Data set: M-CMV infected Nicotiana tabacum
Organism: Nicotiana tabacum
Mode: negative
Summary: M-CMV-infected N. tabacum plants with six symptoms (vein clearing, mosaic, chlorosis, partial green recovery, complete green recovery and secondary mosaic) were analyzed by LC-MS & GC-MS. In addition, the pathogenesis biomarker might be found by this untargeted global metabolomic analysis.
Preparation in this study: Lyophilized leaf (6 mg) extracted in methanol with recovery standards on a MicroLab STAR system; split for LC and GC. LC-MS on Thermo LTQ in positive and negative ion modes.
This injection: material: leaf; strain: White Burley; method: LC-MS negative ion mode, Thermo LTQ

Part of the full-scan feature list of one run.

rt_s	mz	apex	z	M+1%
152	325.3	7.7e2	-	-
152	191.0	2.9e3	-	-
152	423.2	1.7e3	-	-
152	608.4	1.0e3	1	54
153	356.2	1.1e3	-	-
153	245.1	3.1e3	-	-
153	439.4	1.6e3	-	-
153	359.2	8.6e2	-	-
154	160.2	1.8e3	-	-
154	757.5	7.7e2	-	-
154	261.1	2.5e3	1	27
154	178.3	1.8e3	-	-
154	433.3	1.7e3	-	-
154	489.5	7.7e2	-	-
154	759.6	7.2e2	-	-
155	361.2	3.5e3	-	-
155	285.1	2.0e3	-	-
155	397.3	1.7e3	1	28
155	366.4	1.3e3	-	-
155	432.1	1.1e3	-	-
155	286.1	8.0e2	-	-
155	559.4	7.1e2	-	-
155	357.3	1.6e3	-	-
155	365.3	9.8e2	-	-
155	714.3	8.4e2	1	40
156	125.1	5.7e3	-	-
156	200.1	1.9e3	-	-
156	247.0	9.5e2	-	-
156	499.4	1.8e3	1	44
156	333.1	7.8e2	-	-
156	403.2	1.2e3	-	-
157	405.1	2.0e3	1	34
157	293.1	1.5e3	1	28
157	816.4	1.2e3	1	47
157	372.5	1.2e3	-	-
157	263.1	3.0e3	-	-
157	215.1	1.8e3	-	-
158	258.7	1.1e3	-	-
158	442.3	1.0e3	-	-
158	429.2	9.3e2	-	-
158	276.0	7.3e2	-	-
158	567.4	7.0e2	-	-
158	342.2	2.0e3	-	-
158	189.1	1.3e3	-	-
158	212.1	1.3e3	-	-
158	473.0	1.2e3	-	-
158	480.7	7.0e2	-	-
159	371.1	4.1e3	-	-
159	351.1	1.9e3	-	-
159	191.1	5.8e3	-	-
159	250.7	2.4e3	-	-
159	311.1	2.1e3	1	26
159	375.1	1.2e3	-	-
160	354.9	4.3e3	-	-
160	301.1	1.7e3	1	27
160	354.2	1.6e3	-	-
160	335.2	1.2e3	-	-
161	169.1	3.4e3	-	-
161	243.1	2.5e3	-	-
161	573.2	1.9e3	1	35
161	286.2	1.2e3	-	-
161	320.1	3.9e3	-	-
161	431.2	2.7e3	1	36
161	365.2	2.1e3	-	-
161	467.3	2.0e3	1	39
161	222.2	2.0e3	-	-
161	341.1	1.1e3	-	-
161	440.2	7.8e2	-	-
161	359.2	7.8e2	-	-
162	236.9	2.2e3	-	-
162	497.4	1.0e3	-	-
162	437.1	8.1e2	-	-
162	610.5	7.2e2	-	-
162	235.1	4.1e3	-	-
162	214.1	4.0e3	-	-
162	755.5	2.2e3	1	30
162	465.3	1.5e3	-	-
162	517.1	1.3e3	-	-
162	407.1	9.1e2	-	-
162	298.3	7.5e2	-	-
163	305.2	3.0e3	-	-
163	236.2	2.2e3	-	-
163	619.2	1.6e3	1	45
163	609.3	1.1e3	-	-
163	304.3	9.2e2	-	-
163	358.3	8.5e2	-	-
163	377.2	8.2e2	-	-
163	385.2	7.6e2	-	-
163	415.2	2.1e3	1	33
163	479.2	7.2e2	-	-
164	346.1	1.5e3	-	-
164	271.2	1.5e3	-	-
164	639.3	8.0e2	-	-
164	458.6	7.3e2	-	-
164	644.5	7.1e2	-	-
164	583.4	7.1e2	-	-
164	481.3	4.7e3	1	29
164	595.4	1.3e3	-	-
164	559.0	7.6e2	-	-
165	449.2	1.4e3	-	-
